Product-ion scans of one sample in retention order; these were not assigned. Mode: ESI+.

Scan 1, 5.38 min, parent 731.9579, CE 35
peaks <- data.frame(mz = c(87.044, 89.060, 113.877, 133.086, 426.812, 433.910, 499.987, 543.110, 640.906, 663.972, 673.714),
  intensity = c(29, 100, 21, 87, 17, 19, 21, 22, 18, 24, 19))

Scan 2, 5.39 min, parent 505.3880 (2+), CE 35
peaks <- data.frame(mz = c(111.116, 120.108, 123.009, 133.085, 135.775, 150.993, 173.456, 173.465, 175.945, 177.111, 196.312, 199.125, 221.137, 335.030, 362.221, 461.475, 496.871, 591.357),
  intensity = c(11, 10, 10, 100, 11, 14, 60, 75, 13, 55, 13, 19, 40, 16, 54, 15, 20, 28))

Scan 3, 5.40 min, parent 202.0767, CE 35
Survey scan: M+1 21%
peaks <- data.frame(mz = c(86.060, 87.063, 107.059, 202.077),
  intensity = c(5, 4, 3, 100))

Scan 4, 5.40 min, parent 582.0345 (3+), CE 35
peaks <- data.frame(mz = c(147.350, 147.358, 147.367, 147.376, 173.456, 173.464, 225.005, 250.186, 256.074, 282.278, 299.033, 527.758, 723.439, 745.498, 823.012, 938.041, 1035.774, 1427.287),
  intensity = c(74, 80, 54, 70, 57, 100, 56, 52, 64, 63, 56, 55, 55, 68, 51, 54, 57, 55))

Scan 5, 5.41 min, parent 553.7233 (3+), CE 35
peaks <- data.frame(mz = c(155.775, 165.840, 173.456, 173.465, 177.111, 181.607, 183.660, 206.156, 212.394, 221.137, 250.979, 251.160, 268.801, 279.035, 343.839, 371.100, 1028.656, 1133.693),
  intensity = c(13, 11, 95, 100, 26, 15, 12, 14, 12, 15, 12, 12, 13, 13, 15, 17, 15, 15))

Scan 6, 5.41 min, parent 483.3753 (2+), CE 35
peaks <- data.frame(mz = c(120.080, 133.085, 147.347, 147.357, 147.367, 147.377, 173.460, 177.110, 181.257, 215.406, 284.177, 286.777, 339.304, 340.208, 420.933, 498.681, 646.427, 944.525),
  intensity = c(44, 100, 42, 64, 38, 38, 75, 35, 35, 37, 49, 41, 40, 48, 38, 35, 44, 34))

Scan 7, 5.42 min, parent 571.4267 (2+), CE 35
peaks <- data.frame(mz = c(117.090, 133.085, 155.099, 164.908, 167.198, 173.451, 173.461, 177.111, 177.803, 217.095, 221.137, 247.868, 280.399, 305.133, 563.413, 573.095, 608.310, 736.560),
  intensity = c(22, 72, 12, 12, 12, 17, 100, 30, 12, 12, 17, 15, 12, 12, 14, 13, 13, 13))

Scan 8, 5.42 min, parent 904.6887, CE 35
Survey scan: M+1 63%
peaks <- data.frame(mz = c(115.935, 123.039, 124.168, 126.014, 133.085, 134.089, 148.974, 153.050, 154.897, 168.824, 212.209, 214.055, 288.734, 344.206, 530.786, 823.678, 887.353, 888.666),
  intensity = c(30, 35, 39, 38, 89, 39, 40, 35, 38, 39, 41, 50, 48, 47, 54, 65, 57, 100))

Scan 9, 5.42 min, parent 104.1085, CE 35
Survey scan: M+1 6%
peaks <- data.frame(mz = c(58.065, 59.073, 60.080, 104.106),
  intensity = c(17, 3, 49, 100))

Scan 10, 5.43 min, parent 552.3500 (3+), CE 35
peaks <- data.frame(mz = c(147.339, 147.348, 147.356, 147.365, 147.375, 173.459, 177.111, 197.486, 221.137, 299.350, 354.686, 444.518, 502.649, 535.455, 556.116, 1109.938, 1291.294, 1341.537),
  intensity = c(34, 34, 70, 41, 39, 67, 82, 30, 44, 33, 31, 34, 31, 100, 33, 42, 38, 35))

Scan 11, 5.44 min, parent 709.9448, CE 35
peaks <- data.frame(mz = c(82.038, 85.884, 87.044, 89.060, 133.086, 177.112, 197.248, 251.738, 496.608, 496.680, 579.370, 664.456),
  intensity = c(9, 10, 18, 100, 58, 20, 11, 10, 10, 12, 10, 15))

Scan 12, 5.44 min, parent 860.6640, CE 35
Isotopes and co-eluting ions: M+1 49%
peaks <- data.frame(mz = c(100.891, 108.103, 133.085, 164.147, 177.045, 177.111, 184.928, 229.955, 230.016, 304.812, 416.435, 568.336, 645.071, 710.851),
  intensity = c(56, 51, 82, 66, 67, 95, 90, 83, 73, 90, 100, 99, 98, 98))

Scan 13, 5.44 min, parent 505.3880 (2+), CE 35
peaks <- data.frame(mz = c(133.085, 172.601, 173.461, 177.047, 177.111, 180.313, 184.832, 186.446, 189.522, 211.121, 220.806, 221.137, 241.241, 295.255, 362.221, 362.722, 481.765, 839.659),
  intensity = c(50, 6, 100, 6, 20, 6, 6, 6, 6, 7, 7, 10, 7, 7, 13, 10, 7, 7))

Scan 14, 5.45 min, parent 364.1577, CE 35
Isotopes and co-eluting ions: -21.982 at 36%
peaks <- data.frame(mz = c(105.069, 132.065, 198.079, 208.105, 364.158),
  intensity = c(4, 6, 5, 6, 100))

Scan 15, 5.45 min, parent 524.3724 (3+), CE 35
peaks <- data.frame(mz = c(133.085, 142.391, 144.022, 147.335, 147.343, 147.353, 147.362, 147.370, 147.404, 152.184, 173.459, 188.448, 190.163, 228.235, 246.595, 507.424, 543.636, 926.172),
  intensity = c(74, 23, 22, 27, 40, 40, 70, 28, 22, 23, 44, 24, 25, 26, 26, 100, 27, 32))

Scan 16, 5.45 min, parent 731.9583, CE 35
peaks <- data.frame(mz = c(87.044, 89.060, 104.087, 133.086, 144.908, 177.112, 221.139, 276.129, 307.882, 353.091, 520.754, 541.395, 582.671),
  intensity = c(27, 100, 11, 64, 12, 32, 16, 12, 17, 10, 13, 14, 11))

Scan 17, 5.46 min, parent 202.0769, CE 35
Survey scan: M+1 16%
peaks <- data.frame(mz = c(76.262, 80.642, 89.519, 115.610, 137.220, 143.948, 150.611, 173.462, 202.077),
  intensity = c(3, 3, 3, 3, 3, 3, 3, 7, 100))

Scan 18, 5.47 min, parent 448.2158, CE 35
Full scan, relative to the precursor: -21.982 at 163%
peaks <- data.frame(mz = c(203.950, 207.828, 211.984, 263.173, 400.116, 428.365, 448.216),
  intensity = c(4, 4, 5, 4, 5, 4, 100))

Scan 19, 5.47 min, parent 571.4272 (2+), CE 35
peaks <- data.frame(mz = c(133.085, 173.444, 173.454, 173.466, 173.476, 177.111, 250.380, 304.902, 304.924, 321.392, 398.924, 428.762, 609.558, 715.864, 823.754, 846.443, 848.669, 1039.993),
  intensity = c(100, 18, 64, 75, 16, 60, 16, 18, 18, 18, 16, 36, 22, 20, 20, 17, 19, 19))

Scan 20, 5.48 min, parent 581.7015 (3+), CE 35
peaks <- data.frame(mz = c(147.862, 154.066, 156.923, 169.694, 173.455, 173.465, 173.846, 177.111, 211.377, 220.551, 221.138, 253.748, 257.680, 282.277, 315.287, 332.654, 338.437, 375.223),
  intensity = c(19, 16, 19, 18, 79, 100, 22, 48, 20, 22, 26, 21, 21, 24, 27, 25, 23, 24))

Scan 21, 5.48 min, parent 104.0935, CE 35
peaks <- data.frame(mz = c(58.065, 59.073, 60.080),
  intensity = c(24, 6, 100))

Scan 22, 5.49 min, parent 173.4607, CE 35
peaks <- data.frame(mz = c(69.899, 70.065, 77.081, 82.924, 109.889),
  intensity = c(62, 100, 60, 65, 60))

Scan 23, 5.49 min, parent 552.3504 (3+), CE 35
peaks <- data.frame(mz = c(152.882, 173.456, 173.466, 177.111, 196.417, 210.356, 221.137, 223.382, 243.151, 267.907, 283.175, 286.687, 312.878, 505.459, 535.456),
  intensity = c(21, 89, 65, 69, 20, 22, 48, 19, 31, 22, 29, 22, 24, 27, 100))

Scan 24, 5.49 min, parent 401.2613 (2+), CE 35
peaks <- data.frame(mz = c(89.059, 108.009, 129.251, 133.085, 146.073, 147.333, 147.343, 147.352, 147.362, 147.372, 173.463, 193.642, 256.127, 270.483, 298.431, 492.897, 532.085, 700.995),
  intensity = c(55, 38, 46, 77, 45, 57, 56, 77, 84, 78, 100, 53, 63, 61, 61, 59, 63, 62))

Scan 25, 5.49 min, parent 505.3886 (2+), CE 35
peaks <- data.frame(mz = c(133.085, 173.463, 177.111, 199.125, 221.137, 243.151, 267.523, 308.510, 356.243, 362.221, 362.723, 432.737, 448.215, 503.306, 510.682, 586.317, 628.720, 850.606),
  intensity = c(100, 16, 43, 21, 35, 15, 14, 16, 15, 24, 17, 14, 17, 19, 18, 15, 15, 15))

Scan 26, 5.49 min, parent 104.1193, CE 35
peaks <- data.frame(mz = c(58.065, 59.073, 60.080),
  intensity = c(24, 7, 100))

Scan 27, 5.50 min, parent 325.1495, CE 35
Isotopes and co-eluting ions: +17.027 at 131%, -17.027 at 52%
peaks <- data.frame(mz = c(63.709, 68.243, 70.065, 75.831, 76.010, 110.540, 122.468, 147.335, 147.344, 147.354, 147.364, 147.373, 147.383, 152.097, 173.460, 229.478),
  intensity = c(16, 17, 100, 17, 16, 17, 14, 19, 26, 28, 29, 26, 21, 14, 44, 16))

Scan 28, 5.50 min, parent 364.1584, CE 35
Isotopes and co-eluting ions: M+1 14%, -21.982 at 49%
peaks <- data.frame(mz = c(72.057, 75.930, 87.102, 151.096, 208.104, 319.136, 346.146, 364.158),
  intensity = c(2, 2, 2, 2, 4, 5, 6, 100))

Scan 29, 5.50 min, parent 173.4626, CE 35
peaks <- data.frame(mz = c(53.540, 61.135, 70.065, 77.314, 80.927, 90.439, 92.657, 173.461),
  intensity = c(30, 31, 40, 34, 32, 30, 30, 100))

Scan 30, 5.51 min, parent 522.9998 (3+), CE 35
peaks <- data.frame(mz = c(133.085, 173.464, 177.111, 206.924, 221.137, 234.487, 240.826, 413.031, 502.129, 575.132, 654.893, 812.526, 833.195, 924.343, 933.171, 1113.192, 1340.715, 1359.072),
  intensity = c(100, 83, 68, 35, 64, 33, 31, 34, 33, 39, 35, 41, 36, 37, 37, 40, 37, 41))

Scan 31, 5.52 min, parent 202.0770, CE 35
peaks <- data.frame(mz = c(53.568, 55.618, 57.826, 59.106, 63.423, 63.562, 69.143, 71.275, 76.968, 89.217, 94.119, 97.327, 111.344, 165.420, 173.458, 173.467, 202.077),
  intensity = c(3, 3, 3, 2, 4, 3, 3, 3, 3, 3, 3, 3, 3, 4, 36, 7, 100))

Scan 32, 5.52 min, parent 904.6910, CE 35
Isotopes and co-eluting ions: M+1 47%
peaks <- data.frame(mz = c(103.874, 117.039, 133.085, 135.080, 136.005, 193.818, 235.813, 299.068, 364.169, 380.077, 436.704, 584.572),
  intensity = c(48, 52, 96, 60, 65, 71, 82, 90, 83, 78, 84, 100))

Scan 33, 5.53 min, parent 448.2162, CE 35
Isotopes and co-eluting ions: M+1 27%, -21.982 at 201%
peaks <- data.frame(mz = c(113.847, 149.819, 150.959, 305.843, 397.348, 448.215),
  intensity = c(5, 6, 6, 6, 6, 100))

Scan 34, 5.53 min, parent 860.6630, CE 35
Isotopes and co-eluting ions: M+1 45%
peaks <- data.frame(mz = c(115.085, 133.085, 164.877, 168.098, 177.111, 187.073, 193.205, 222.224, 241.211, 308.805, 430.264, 694.677, 699.881, 839.558, 844.638),
  intensity = c(41, 82, 51, 52, 66, 59, 50, 51, 53, 54, 61, 72, 59, 64, 100))

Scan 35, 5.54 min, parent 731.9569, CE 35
peaks <- data.frame(mz = c(87.044, 89.060, 107.851, 133.086, 141.185, 148.178, 157.942, 172.798, 177.112, 343.061, 389.416, 551.720, 624.202, 630.686, 631.445),
  intensity = c(29, 100, 14, 81, 16, 16, 16, 15, 27, 18, 17, 17, 16, 21, 18))

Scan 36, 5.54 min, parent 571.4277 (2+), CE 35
peaks <- data.frame(mz = c(133.085, 173.461, 177.111, 189.851, 212.390, 221.137, 246.128, 251.663, 276.500, 305.567, 363.054, 389.020, 528.311, 563.415, 643.113, 723.434, 830.156, 949.722),
  intensity = c(67, 100, 36, 11, 11, 17, 10, 12, 11, 12, 11, 12, 12, 17, 12, 12, 11, 12))

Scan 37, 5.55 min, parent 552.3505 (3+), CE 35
peaks <- data.frame(mz = c(147.349, 147.357, 147.376, 169.484, 173.461, 177.111, 273.247, 303.153, 344.112, 499.699, 535.454, 790.263, 839.714, 1051.262, 1067.735, 1358.391, 1474.639, 1597.275),
  intensity = c(41, 56, 38, 30, 76, 56, 34, 31, 32, 34, 100, 41, 31, 36, 35, 36, 33, 34))

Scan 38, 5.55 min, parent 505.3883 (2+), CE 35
peaks <- data.frame(mz = c(133.085, 134.089, 173.457, 173.467, 177.111, 221.137, 228.847, 229.713, 247.505, 288.889, 303.753, 309.189, 319.816, 362.221, 492.052, 548.937, 589.444, 635.031),
  intensity = c(100, 11, 72, 29, 43, 32, 11, 11, 11, 13, 14, 15, 13, 38, 11, 13, 14, 13))

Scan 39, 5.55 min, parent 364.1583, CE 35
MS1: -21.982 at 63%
peaks <- data.frame(mz = c(66.892, 76.072, 89.059, 99.948, 132.065, 168.869, 208.105, 229.766, 257.848, 319.137, 346.147, 364.158),
  intensity = c(4, 4, 6, 4, 6, 4, 5, 5, 4, 6, 10, 100))

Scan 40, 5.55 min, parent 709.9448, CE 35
peaks <- data.frame(mz = c(87.044, 89.060, 133.086, 161.890, 166.860, 177.112, 179.934, 184.905, 245.130, 386.164, 496.270, 608.390, 664.455),
  intensity = c(17, 100, 51, 13, 10, 30, 9, 11, 10, 10, 20, 14, 15))

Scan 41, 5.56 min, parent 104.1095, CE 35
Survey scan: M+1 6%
peaks <- data.frame(mz = c(58.065, 59.073, 60.080, 104.106),
  intensity = c(32, 7, 88, 100))

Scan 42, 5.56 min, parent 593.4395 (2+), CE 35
peaks <- data.frame(mz = c(133.085, 173.460, 177.111, 271.046, 274.106, 286.886, 324.376, 329.622, 354.187, 365.715, 385.366, 386.370, 392.987, 443.363, 457.066, 500.719, 500.906, 637.852),
  intensity = c(31, 100, 17, 10, 9, 10, 11, 10, 9, 9, 11, 13, 9, 10, 12, 10, 9, 11))

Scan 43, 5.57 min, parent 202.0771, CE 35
peaks <- data.frame(mz = c(56.273, 68.119, 74.849, 77.466, 77.581, 85.818, 91.393, 96.029, 107.795, 123.671, 173.457, 179.690, 202.077),
  intensity = c(3, 3, 3, 3, 3, 3, 3, 3, 3, 3, 7, 3, 100))

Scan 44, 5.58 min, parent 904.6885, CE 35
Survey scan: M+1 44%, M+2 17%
peaks <- data.frame(mz = c(105.079, 105.946, 107.906, 109.077, 111.867, 122.082, 133.085, 145.092, 153.192, 177.112, 179.912, 188.167, 201.156, 339.721, 507.232, 614.210, 807.749),
  intensity = c(63, 53, 49, 52, 52, 57, 60, 65, 64, 84, 68, 85, 75, 86, 100, 89, 92))

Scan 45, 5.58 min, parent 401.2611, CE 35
peaks <- data.frame(mz = c(89.059, 133.085, 244.170, 266.178),
  intensity = c(100, 70, 45, 42))

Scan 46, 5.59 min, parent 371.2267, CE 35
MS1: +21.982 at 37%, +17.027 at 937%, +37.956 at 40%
peaks <- data.frame(mz = c(67.002, 89.059, 119.957, 133.085, 139.084, 283.243),
  intensity = c(47, 100, 57, 81, 56, 52))

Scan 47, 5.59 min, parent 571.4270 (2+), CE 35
peaks <- data.frame(mz = c(107.541, 133.085, 134.089, 173.454, 173.463, 177.111, 196.909, 221.137, 279.240, 288.347, 299.161, 341.343, 563.415, 632.121, 699.635, 800.659, 886.890, 949.717),
  intensity = c(8, 82, 19, 25, 100, 54, 12, 21, 13, 12, 12, 14, 20, 13, 13, 15, 14, 16))

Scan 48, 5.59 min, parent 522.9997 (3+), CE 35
peaks <- data.frame(mz = c(133.085, 170.203, 173.454, 173.462, 177.111, 221.137, 273.794, 300.047, 338.678, 452.489, 454.093, 555.742, 880.722, 883.269, 902.285, 1019.503, 1019.624, 1532.322),
  intensity = c(39, 9, 23, 100, 18, 14, 9, 13, 10, 10, 9, 10, 11, 11, 10, 11, 11, 12))

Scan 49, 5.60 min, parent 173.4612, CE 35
peaks <- data.frame(mz = c(52.474, 61.079, 72.872, 74.400, 108.820, 173.459),
  intensity = c(11, 11, 10, 10, 12, 100))

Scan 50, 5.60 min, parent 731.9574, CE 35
peaks <- data.frame(mz = c(87.044, 89.060, 133.086, 176.785, 177.112, 185.197, 198.091, 244.148, 326.795, 611.312),
  intensity = c(25, 100, 80, 11, 29, 12, 12, 15, 13, 12))

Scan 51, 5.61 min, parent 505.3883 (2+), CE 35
peaks <- data.frame(mz = c(117.091, 133.085, 173.462, 177.111, 221.138, 243.151, 264.009, 267.625, 291.395, 327.885, 362.221, 362.725, 363.227, 391.556, 415.426, 476.856, 503.306, 635.383),
  intensity = c(9, 59, 100, 31, 16, 10, 9, 8, 9, 8, 27, 11, 11, 10, 9, 9, 13, 10))

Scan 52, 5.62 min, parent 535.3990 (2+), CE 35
peaks <- data.frame(mz = c(104.399, 106.223, 110.396, 129.367, 133.085, 173.455, 173.464, 177.112, 215.998, 235.048, 427.296, 471.792, 585.109, 679.836, 688.184),
  intensity = c(14, 12, 11, 14, 46, 49, 100, 19, 16, 19, 21, 41, 19, 20, 19))

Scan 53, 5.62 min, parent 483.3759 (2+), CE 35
peaks <- data.frame(mz = c(133.085, 173.460, 177.111, 185.599, 213.294, 215.745, 227.705, 229.500, 274.578, 281.287, 284.177, 329.660, 378.393, 448.388, 454.594, 609.964, 652.412, 860.240),
  intensity = c(22, 100, 11, 8, 8, 9, 10, 10, 9, 10, 19, 10, 9, 9, 10, 10, 11, 10))

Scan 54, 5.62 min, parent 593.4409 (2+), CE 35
peaks <- data.frame(mz = c(133.085, 147.350, 147.359, 147.370, 147.379, 159.059, 173.463, 193.933, 194.444, 221.137, 344.289, 354.825, 528.147, 621.485, 749.826, 930.079, 1054.570, 1160.638),
  intensity = c(100, 43, 53, 41, 38, 26, 52, 23, 31, 36, 31, 29, 29, 32, 31, 32, 34, 35))

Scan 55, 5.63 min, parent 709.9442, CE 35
peaks <- data.frame(mz = c(87.044, 89.060, 120.054, 133.086, 177.112, 199.125, 221.139, 239.151, 340.789, 428.193, 496.270, 511.617, 552.256, 664.460),
  intensity = c(30, 100, 13, 70, 27, 13, 16, 15, 12, 12, 21, 16, 13, 33))

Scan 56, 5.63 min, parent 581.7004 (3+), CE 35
peaks <- data.frame(mz = c(142.959, 152.540, 158.445, 167.813, 173.455, 173.465, 177.111, 221.139, 227.296, 281.293, 282.277, 324.385, 411.617, 1241.105, 1326.984, 1474.664, 1709.996),
  intensity = c(12, 14, 15, 13, 69, 100, 28, 23, 16, 20, 31, 14, 19, 22, 18, 17, 18))

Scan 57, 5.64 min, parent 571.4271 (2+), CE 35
peaks <- data.frame(mz = c(133.085, 173.147, 173.459, 173.466, 175.611, 177.111, 181.115, 181.570, 197.805, 208.934, 216.472, 221.137, 224.639, 504.242, 563.414, 723.716, 771.251, 1036.190),
  intensity = c(100, 13, 47, 16, 14, 30, 13, 15, 14, 15, 15, 15, 14, 18, 20, 16, 18, 17))

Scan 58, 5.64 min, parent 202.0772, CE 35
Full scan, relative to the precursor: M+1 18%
peaks <- data.frame(mz = c(55.050, 102.091, 125.942, 202.077),
  intensity = c(4, 3, 3, 100))

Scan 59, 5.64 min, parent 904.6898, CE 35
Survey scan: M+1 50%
peaks <- data.frame(mz = c(126.016, 126.038, 131.999, 133.085, 151.073, 180.219, 211.919, 242.011, 595.133),
  intensity = c(64, 52, 47, 82, 64, 76, 66, 69, 100))

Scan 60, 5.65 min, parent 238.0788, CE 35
peaks <- data.frame(mz = c(55.963, 62.087, 104.862, 129.084, 133.968, 139.836, 152.815, 238.079),
  intensity = c(21, 16, 17, 17, 18, 20, 18, 100))

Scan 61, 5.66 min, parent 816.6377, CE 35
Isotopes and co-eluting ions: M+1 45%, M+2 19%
peaks <- data.frame(mz = c(89.059, 93.957, 102.014, 109.025, 133.085, 146.975, 165.946, 174.820, 280.842, 342.341, 403.123, 436.772, 446.337, 510.106, 679.325, 792.515, 800.615),
  intensity = c(100, 34, 41, 46, 58, 56, 56, 59, 77, 74, 67, 67, 87, 71, 68, 86, 98))

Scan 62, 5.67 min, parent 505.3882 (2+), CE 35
peaks <- data.frame(mz = c(114.456, 125.625, 127.696, 133.085, 137.723, 171.943, 173.460, 177.111, 197.869, 221.138, 240.545, 283.174, 298.124, 362.220, 362.722, 503.304, 635.374, 730.095),
  intensity = c(11, 10, 9, 100, 12, 11, 43, 65, 13, 45, 15, 14, 14, 33, 22, 14, 19, 17))

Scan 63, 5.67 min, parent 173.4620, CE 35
peaks <- data.frame(mz = c(52.259, 56.049, 57.078, 80.268, 100.182, 102.247, 117.777, 138.644, 166.979, 173.463),
  intensity = c(15, 16, 16, 15, 15, 16, 15, 17, 18, 100))

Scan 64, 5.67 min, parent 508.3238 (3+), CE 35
peaks <- data.frame(mz = c(129.389, 133.085, 135.110, 173.463, 177.111, 187.295, 190.644, 197.033, 198.944, 199.125, 221.137, 221.355, 491.429, 556.924, 642.876, 1070.459, 1117.178),
  intensity = c(8, 39, 10, 100, 20, 11, 12, 10, 12, 22, 15, 11, 73, 13, 14, 13, 15))

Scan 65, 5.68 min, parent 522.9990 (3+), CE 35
peaks <- data.frame(mz = c(133.085, 148.075, 169.275, 173.462, 177.111, 199.124, 221.140, 221.888, 363.083, 410.818, 472.032, 507.683, 545.897, 951.058, 1143.016),
  intensity = c(39, 8, 10, 100, 38, 14, 12, 12, 13, 13, 13, 13, 13, 11, 14))

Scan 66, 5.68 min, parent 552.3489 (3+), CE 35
peaks <- data.frame(mz = c(152.910, 154.197, 173.461, 177.111, 179.575, 181.190, 182.251, 185.201, 199.124, 200.105, 214.532, 221.138, 251.664, 253.001, 339.152, 535.454, 580.703, 741.412),
  intensity = c(10, 10, 100, 55, 12, 11, 11, 13, 14, 12, 13, 29, 16, 13, 12, 49, 14, 13))

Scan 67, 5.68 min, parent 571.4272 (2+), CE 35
peaks <- data.frame(mz = c(117.090, 131.069, 133.085, 173.456, 173.465, 177.111, 177.613, 178.115, 193.222, 199.124, 235.388, 261.566, 376.428, 563.415, 622.782, 680.410, 848.469, 1090.466),
  intensity = c(14, 10, 100, 34, 25, 34, 10, 11, 10, 11, 11, 13, 11, 21, 15, 13, 13, 12))

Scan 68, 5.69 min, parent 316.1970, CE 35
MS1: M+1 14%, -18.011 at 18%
peaks <- data.frame(mz = c(66.078, 70.065, 72.080, 100.075, 112.086, 172.107, 274.868, 303.190, 316.197),
  intensity = c(13, 35, 16, 16, 21, 46, 16, 14, 100))

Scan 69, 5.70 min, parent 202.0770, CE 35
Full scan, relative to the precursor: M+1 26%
peaks <- data.frame(mz = c(102.091, 121.918, 124.077, 161.991, 168.072, 168.878, 181.074, 202.077),
  intensity = c(4, 3, 3, 3, 3, 3, 3, 100))

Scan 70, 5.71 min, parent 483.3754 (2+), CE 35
peaks <- data.frame(mz = c(132.216, 133.085, 147.333, 147.352, 147.362, 147.371, 151.834, 158.829, 164.708, 173.455, 173.462, 177.111, 193.263, 338.645, 339.081, 568.898, 583.952, 607.396),
  intensity = c(22, 100, 22, 34, 60, 29, 22, 23, 22, 30, 55, 55, 26, 27, 31, 29, 35, 33))

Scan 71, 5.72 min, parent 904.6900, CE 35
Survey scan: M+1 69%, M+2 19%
peaks <- data.frame(mz = c(107.032, 115.001, 123.839, 125.012, 667.855, 698.177, 769.886),
  intensity = c(55, 63, 56, 52, 100, 92, 96))

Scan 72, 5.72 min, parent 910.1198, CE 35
peaks <- data.frame(mz = c(133.086, 136.945, 196.916, 215.905, 238.244, 338.959, 391.822, 459.911),
  intensity = c(63, 57, 67, 72, 83, 78, 97, 100))

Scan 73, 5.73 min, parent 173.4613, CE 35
peaks <- data.frame(mz = c(70.065, 78.245, 111.314, 135.776, 169.374),
  intensity = c(98, 87, 100, 90, 99))

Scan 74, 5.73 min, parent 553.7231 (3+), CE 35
peaks <- data.frame(mz = c(143.852, 165.155, 165.476, 173.460, 177.111, 184.925, 188.540, 221.138, 225.791, 296.497, 355.069, 368.468, 376.082, 412.588, 437.944, 589.181, 590.388, 1064.138),
  intensity = c(8, 8, 9, 100, 8, 8, 9, 11, 10, 10, 15, 10, 12, 11, 12, 12, 10, 11))

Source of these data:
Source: Homo sapiens
Mass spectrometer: Obitrap ID-X Tribrid
Clinical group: deceased body donor
Method: HILIC, positive ESI, metabolomics
Material: tibial bone
Time: 790 days post-mortem
Decomposition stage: Skeletonised
Study: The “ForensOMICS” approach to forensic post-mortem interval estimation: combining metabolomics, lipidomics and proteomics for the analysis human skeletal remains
